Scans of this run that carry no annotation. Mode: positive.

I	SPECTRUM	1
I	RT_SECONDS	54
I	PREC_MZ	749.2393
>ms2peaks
149.060 = 8
163.059 = 3
167.069 = 6
177.054 = 10
195.065 = 100
196.068 = 10
213.075 = 73
214.077 = 12
339.110 = 2
357.121 = 3
375.129 = 2
END

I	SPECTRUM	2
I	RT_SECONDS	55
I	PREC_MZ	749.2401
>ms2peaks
149.060 = 8
163.061 = 2
167.069 = 7
177.055 = 11
195.065 = 100
196.068 = 11
197.078 = 3
213.075 = 84
214.079 = 8
215.087 = 2
325.113 = 2
357.116 = 4
375.125 = 2
END

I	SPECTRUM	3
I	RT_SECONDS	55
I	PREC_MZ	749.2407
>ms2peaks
149.059 = 8
163.060 = 3
167.070 = 6
177.055 = 12
195.065 = 100
196.067 = 12
197.080 = 2
213.076 = 78
214.078 = 8
215.087 = 2
339.106 = 2
357.117 = 3
375.130 = 3
END

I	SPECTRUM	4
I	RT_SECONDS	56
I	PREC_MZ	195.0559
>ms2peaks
71.012 = 2
77.038 = 50
78.045 = 5
79.052 = 13
80.057 = 3
81.034 = 9
81.070 = 13
91.055 = 50
92.062 = 3
93.071 = 39
95.051 = 4
103.054 = 26
104.056 = 4
105.043 = 6
105.066 = 7
107.048 = 3
121.066 = 100
122.068 = 14
122.103 = 2
131.050 = 4
135.067 = 2
149.061 = 20
159.049 = 3
177.050 = 4
END

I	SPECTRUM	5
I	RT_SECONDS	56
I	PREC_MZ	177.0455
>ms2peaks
77.037 = 100
78.043 = 9
79.054 = 43
81.032 = 12
81.068 = 7
91.054 = 96
93.070 = 86
94.073 = 8
95.048 = 9
103.055 = 50
105.070 = 45
119.046 = 12
120.068 = 6
121.063 = 47
122.067 = 8
131.048 = 21
132.046 = 13
133.063 = 8
149.064 = 25
150.064 = 6
152.098 = 6
159.042 = 10
161.061 = 8
END

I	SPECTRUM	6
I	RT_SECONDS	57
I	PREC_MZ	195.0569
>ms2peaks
77.038 = 38
78.044 = 3
79.054 = 15
81.033 = 3
81.070 = 15
91.054 = 41
92.058 = 4
93.071 = 37
94.073 = 5
95.051 = 5
103.054 = 21
104.060 = 2
105.041 = 8
105.067 = 8
107.050 = 3
109.064 = 2
121.065 = 100
122.069 = 5
131.050 = 9
133.061 = 4
149.058 = 22
149.131 = 2
150.060 = 2
151.037 = 3
159.104 = 2
177.049 = 3
END

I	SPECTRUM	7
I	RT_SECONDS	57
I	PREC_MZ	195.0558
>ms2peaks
71.014 = 2
77.039 = 46
78.044 = 4
79.054 = 14
81.033 = 11
81.070 = 11
91.055 = 34
92.057 = 3
93.069 = 38
94.076 = 5
95.047 = 6
103.054 = 27
104.057 = 5
105.040 = 2
105.070 = 6
107.048 = 3
109.064 = 4
119.054 = 2
121.065 = 100
122.071 = 7
131.049 = 7
133.064 = 2
149.060 = 20
END

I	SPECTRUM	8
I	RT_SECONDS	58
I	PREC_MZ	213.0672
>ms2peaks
77.038 = 19
79.053 = 11
81.070 = 36
86.079 = 8
91.054 = 39
93.070 = 33
103.053 = 28
105.069 = 18
111.044 = 11
112.087 = 5
121.064 = 100
122.065 = 11
123.079 = 8
131.049 = 6
133.066 = 10
149.059 = 30
178.054 = 6
END

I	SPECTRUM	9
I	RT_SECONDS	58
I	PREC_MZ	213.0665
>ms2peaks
77.038 = 20
79.057 = 11
81.067 = 18
91.054 = 27
92.084 = 6
93.069 = 35
103.052 = 18
105.072 = 10
111.042 = 5
121.064 = 100
122.065 = 7
127.088 = 5
131.049 = 12
133.059 = 13
149.061 = 31
END

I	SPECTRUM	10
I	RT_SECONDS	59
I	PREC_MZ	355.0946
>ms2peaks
103.060 = 2
121.065 = 4
135.040 = 7
145.028 = 9
149.060 = 15
163.039 = 100
164.043 = 11
165.049 = 3
177.054 = 21
195.065 = 21
339.117 = 2
END

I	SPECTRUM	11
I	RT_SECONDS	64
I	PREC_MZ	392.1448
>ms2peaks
81.044 = 6
85.027 = 7
121.071 = 9
145.061 = 7
149.060 = 100
150.067 = 10
159.064 = 5
167.070 = 18
168.072 = 6
177.055 = 62
178.057 = 11
179.069 = 17
195.065 = 53
196.067 = 13
201.035 = 6
213.074 = 7
END

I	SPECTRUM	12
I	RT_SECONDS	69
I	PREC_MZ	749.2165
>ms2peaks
145.044 = 2
149.061 = 7
163.059 = 3
167.069 = 4
177.055 = 9
195.065 = 100
195.164 = 2
196.071 = 13
213.077 = 68
214.079 = 8
325.110 = 4
339.105 = 2
357.122 = 3
375.125 = 3
END

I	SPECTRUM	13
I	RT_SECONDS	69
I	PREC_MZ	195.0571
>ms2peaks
77.038 = 43
78.041 = 7
79.051 = 5
79.074 = 6
81.034 = 7
81.069 = 14
91.053 = 54
92.056 = 6
93.070 = 39
95.050 = 7
101.059 = 5
103.052 = 31
104.053 = 5
105.043 = 10
105.071 = 9
107.053 = 6
121.065 = 100
122.068 = 10
131.055 = 8
149.061 = 30
END

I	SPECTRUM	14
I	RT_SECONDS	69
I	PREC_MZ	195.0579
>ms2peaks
77.039 = 47
78.046 = 4
79.054 = 12
81.033 = 6
81.071 = 15
91.055 = 53
92.058 = 6
93.069 = 34
94.068 = 5
102.051 = 4
103.054 = 25
105.046 = 5
105.070 = 8
107.057 = 8
121.064 = 100
122.068 = 16
131.053 = 4
132.054 = 6
149.060 = 21
159.042 = 4
END

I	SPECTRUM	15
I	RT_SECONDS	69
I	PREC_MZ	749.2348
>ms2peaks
149.060 = 7
167.071 = 6
177.054 = 17
178.051 = 2
195.065 = 100
196.066 = 11
213.075 = 81
214.084 = 5
325.109 = 3
339.105 = 3
357.115 = 4
375.124 = 3
END

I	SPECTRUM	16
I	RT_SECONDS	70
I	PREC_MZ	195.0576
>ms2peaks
77.038 = 51
78.043 = 6
79.054 = 7
81.033 = 5
81.071 = 7
91.055 = 52
92.057 = 8
93.070 = 30
95.049 = 3
103.055 = 22
104.061 = 3
105.044 = 4
105.070 = 9
107.047 = 5
121.065 = 100
131.049 = 5
149.058 = 25
159.048 = 4
165.059 = 4
END

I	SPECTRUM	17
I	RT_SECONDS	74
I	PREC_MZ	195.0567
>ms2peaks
77.039 = 44
78.045 = 5
79.053 = 10
81.034 = 6
81.069 = 13
82.031 = 3
91.054 = 55
92.059 = 3
93.071 = 36
94.069 = 2
95.047 = 6
103.053 = 22
104.055 = 2
105.045 = 4
105.071 = 4
107.049 = 3
109.076 = 3
121.065 = 100
122.068 = 8
131.053 = 3
132.049 = 2
149.060 = 27
150.059 = 4
END

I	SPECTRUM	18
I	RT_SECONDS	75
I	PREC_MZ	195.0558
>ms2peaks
77.037 = 45
78.044 = 4
79.053 = 7
81.033 = 5
81.070 = 11
83.071 = 2
91.054 = 53
92.058 = 3
93.069 = 28
94.073 = 4
95.049 = 4
99.020 = 2
102.047 = 2
103.054 = 21
105.042 = 4
105.069 = 4
107.053 = 3
119.049 = 2
121.065 = 100
122.069 = 10
131.050 = 5
149.062 = 22
END

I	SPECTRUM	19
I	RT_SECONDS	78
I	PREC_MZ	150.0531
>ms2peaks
65.038 = 16
77.039 = 100
78.047 = 16
79.052 = 5
81.033 = 11
91.055 = 78
92.060 = 12
93.070 = 17
95.049 = 6
103.055 = 25
105.044 = 17
121.064 = 30
END

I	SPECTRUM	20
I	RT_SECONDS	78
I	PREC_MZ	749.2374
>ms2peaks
149.060 = 7
163.060 = 3
167.070 = 6
177.054 = 11
195.065 = 100
196.067 = 12
213.076 = 82
214.080 = 10
325.114 = 2
357.118 = 4
375.127 = 3
END

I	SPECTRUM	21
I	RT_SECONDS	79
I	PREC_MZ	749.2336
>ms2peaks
149.060 = 8
163.062 = 3
167.070 = 7
177.055 = 11
195.065 = 100
196.069 = 12
213.076 = 85
214.080 = 8
325.114 = 3
339.111 = 2
357.119 = 4
END

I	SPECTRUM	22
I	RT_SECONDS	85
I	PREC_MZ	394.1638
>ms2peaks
81.030 = 7
85.024 = 8
97.024 = 6
121.064 = 9
122.070 = 6
133.075 = 6
135.081 = 11
146.068 = 6
149.060 = 14
151.075 = 12
154.055 = 5
177.051 = 17
178.089 = 6
179.070 = 100
180.077 = 16
195.065 = 13
197.079 = 26
215.090 = 38
216.086 = 7
END

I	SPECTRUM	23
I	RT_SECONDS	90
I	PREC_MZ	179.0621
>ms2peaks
65.038 = 8
77.040 = 23
79.055 = 44
81.068 = 13
89.039 = 6
91.053 = 18
91.990 = 7
103.053 = 20
105.070 = 100
107.052 = 5
115.054 = 8
118.039 = 9
120.049 = 10
123.042 = 6
133.066 = 42
134.071 = 7
135.033 = 5
135.085 = 12
145.024 = 5
146.035 = 11
161.059 = 43
163.035 = 9
164.032 = 8
END

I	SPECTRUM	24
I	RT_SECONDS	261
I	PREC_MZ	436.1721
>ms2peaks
81.068 = 9
109.070 = 8
127.031 = 6
133.060 = 5
145.050 = 8
151.076 = 27
161.057 = 11
168.855 = 5
179.071 = 100
180.067 = 9
181.068 = 5
197.082 = 47
198.088 = 6
222.090 = 6
239.093 = 7
253.104 = 5
END

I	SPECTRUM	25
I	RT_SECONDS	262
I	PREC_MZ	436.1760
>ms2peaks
81.071 = 4
85.039 = 8
109.062 = 11
110.066 = 4
145.047 = 4
151.076 = 29
161.056 = 15
163.035 = 4
179.070 = 100
180.070 = 21
197.079 = 55
198.074 = 4
218.277 = 4
239.095 = 12
END

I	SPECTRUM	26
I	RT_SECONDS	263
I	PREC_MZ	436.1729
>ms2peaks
81.070 = 6
85.026 = 9
87.044 = 3
99.040 = 7
109.062 = 11
133.067 = 9
145.047 = 4
151.074 = 16
161.063 = 9
161.135 = 4
179.071 = 100
180.079 = 8
197.082 = 39
198.083 = 10
201.171 = 3
221.077 = 4
END

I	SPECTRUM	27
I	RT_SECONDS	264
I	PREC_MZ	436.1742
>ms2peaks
81.067 = 4
85.032 = 5
109.067 = 4
123.080 = 4
133.045 = 4
151.076 = 20
151.871 = 4
152.081 = 6
161.060 = 17
169.090 = 4
173.075 = 3
179.070 = 100
180.072 = 11
197.083 = 38
198.079 = 8
221.085 = 3
239.088 = 6
END

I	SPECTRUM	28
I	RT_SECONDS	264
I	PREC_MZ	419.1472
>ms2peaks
81.068 = 11
109.066 = 7
133.061 = 7
135.086 = 6
151.076 = 62
152.081 = 5
161.061 = 19
162.057 = 3
169.087 = 4
179.071 = 100
180.074 = 17
197.081 = 93
198.085 = 11
239.093 = 16
257.106 = 6
END

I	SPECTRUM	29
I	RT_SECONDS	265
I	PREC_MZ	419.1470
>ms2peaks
71.002 = 2
81.069 = 14
109.065 = 8
117.017 = 3
133.059 = 4
135.079 = 4
151.075 = 41
152.082 = 6
161.060 = 14
169.088 = 3
173.125 = 3
179.070 = 100
180.074 = 10
197.082 = 72
198.089 = 9
239.093 = 13
END

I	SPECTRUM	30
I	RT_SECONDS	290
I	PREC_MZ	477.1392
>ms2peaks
85.034 = 3
97.029 = 10
127.039 = 4
135.039 = 5
153.056 = 6
153.108 = 4
163.039 = 100
164.045 = 14
181.051 = 4
231.070 = 7
325.091 = 22
325.132 = 8
326.112 = 7
459.106 = 4
END

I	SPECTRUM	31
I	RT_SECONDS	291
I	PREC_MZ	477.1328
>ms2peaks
97.031 = 13
123.045 = 3
135.045 = 4
153.055 = 9
163.040 = 100
164.044 = 10
181.047 = 6
325.094 = 13
END

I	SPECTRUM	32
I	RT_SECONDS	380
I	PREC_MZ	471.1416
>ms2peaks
71.049 = 12
85.026 = 11
127.034 = 3
129.057 = 12
147.058 = 3
163.040 = 100
164.041 = 11
193.046 = 3
200.121 = 3
237.119 = 3
273.098 = 3
307.079 = 3
352.693 = 3
END

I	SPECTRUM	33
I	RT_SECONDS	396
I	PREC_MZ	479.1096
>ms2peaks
69.031 = 6
85.027 = 16
109.032 = 4
127.040 = 4
145.049 = 10
163.040 = 25
317.065 = 100
318.064 = 17
328.078 = 4
END

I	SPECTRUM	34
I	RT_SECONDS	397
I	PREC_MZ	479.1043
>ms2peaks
69.037 = 4
85.030 = 7
97.027 = 5
109.025 = 3
127.039 = 7
163.040 = 20
164.039 = 6
266.210 = 3
307.058 = 4
317.064 = 100
318.071 = 22
319.065 = 4
325.080 = 6
END

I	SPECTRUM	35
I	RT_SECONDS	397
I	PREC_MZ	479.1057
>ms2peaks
69.033 = 3
85.025 = 8
91.050 = 3
97.031 = 4
122.098 = 3
127.046 = 5
135.054 = 3
137.056 = 4
145.048 = 7
163.040 = 15
303.217 = 4
317.065 = 100
318.068 = 30
319.071 = 4
325.087 = 5
444.242 = 5
END

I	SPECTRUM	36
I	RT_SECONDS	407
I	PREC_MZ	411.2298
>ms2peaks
93.068 = 35
95.086 = 40
97.062 = 16
107.086 = 35
109.099 = 23
121.102 = 36
127.109 = 18
135.120 = 19
137.097 = 17
147.119 = 20
149.096 = 13
149.133 = 70
150.133 = 17
155.104 = 14
159.117 = 21
161.132 = 21
163.115 = 15
167.144 = 18
173.138 = 18
177.126 = 29
179.142 = 20
185.133 = 14
187.147 = 30
201.151 = 14
203.145 = 14
205.133 = 15
221.149 = 18
243.207 = 16
247.203 = 15
253.202 = 14
265.215 = 23
271.204 = 41
289.215 = 100
290.225 = 17
307.222 = 52
308.238 = 17
END

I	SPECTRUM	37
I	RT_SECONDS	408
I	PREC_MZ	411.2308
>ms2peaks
81.069 = 15
93.071 = 16
95.086 = 19
107.085 = 29
109.067 = 10
109.100 = 26
111.084 = 13
119.081 = 14
121.063 = 11
121.103 = 17
125.096 = 11
127.112 = 19
133.101 = 25
135.118 = 23
145.104 = 11
149.133 = 56
150.137 = 11
155.110 = 13
159.115 = 21
161.130 = 20
165.123 = 11
167.145 = 24
173.129 = 13
177.130 = 22
179.146 = 15
191.141 = 10
205.124 = 16
221.151 = 16
247.214 = 11
253.194 = 13
265.217 = 21
271.204 = 22
289.215 = 100
290.220 = 21
307.223 = 38
308.238 = 11
END

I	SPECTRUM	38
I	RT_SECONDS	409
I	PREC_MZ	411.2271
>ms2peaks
81.070 = 21
91.053 = 11
93.071 = 18
95.085 = 35
107.089 = 16
109.102 = 30
111.080 = 23
119.086 = 11
121.101 = 15
123.080 = 21
123.117 = 12
125.061 = 12
127.113 = 23
131.086 = 14
133.101 = 13
135.076 = 11
147.117 = 23
149.132 = 59
159.119 = 14
161.130 = 14
167.146 = 21
173.130 = 11
177.124 = 13
179.150 = 13
191.144 = 15
193.120 = 15
203.143 = 14
215.145 = 15
221.175 = 13
243.214 = 11
253.193 = 23
265.216 = 24
271.205 = 38
289.215 = 100
290.215 = 12
307.225 = 33
END

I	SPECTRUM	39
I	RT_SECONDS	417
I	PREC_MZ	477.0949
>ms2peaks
147.117 = 3
163.039 = 21
301.071 = 100
302.071 = 15
303.075 = 4
307.091 = 3
325.095 = 7
335.221 = 3
477.097 = 3
END

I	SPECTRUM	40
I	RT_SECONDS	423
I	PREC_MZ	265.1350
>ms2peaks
83.049 = 22
95.013 = 100
96.015 = 6
109.060 = 6
119.082 = 8
129.091 = 4
145.067 = 21
146.072 = 8
147.078 = 13
163.076 = 7
165.091 = 25
173.058 = 24
END

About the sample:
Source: Eremophila ramiflora
Mass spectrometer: micrOTOF-Q II
Material: leaf extract
Phylogenetic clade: h11
Setting: eremean
Dataset: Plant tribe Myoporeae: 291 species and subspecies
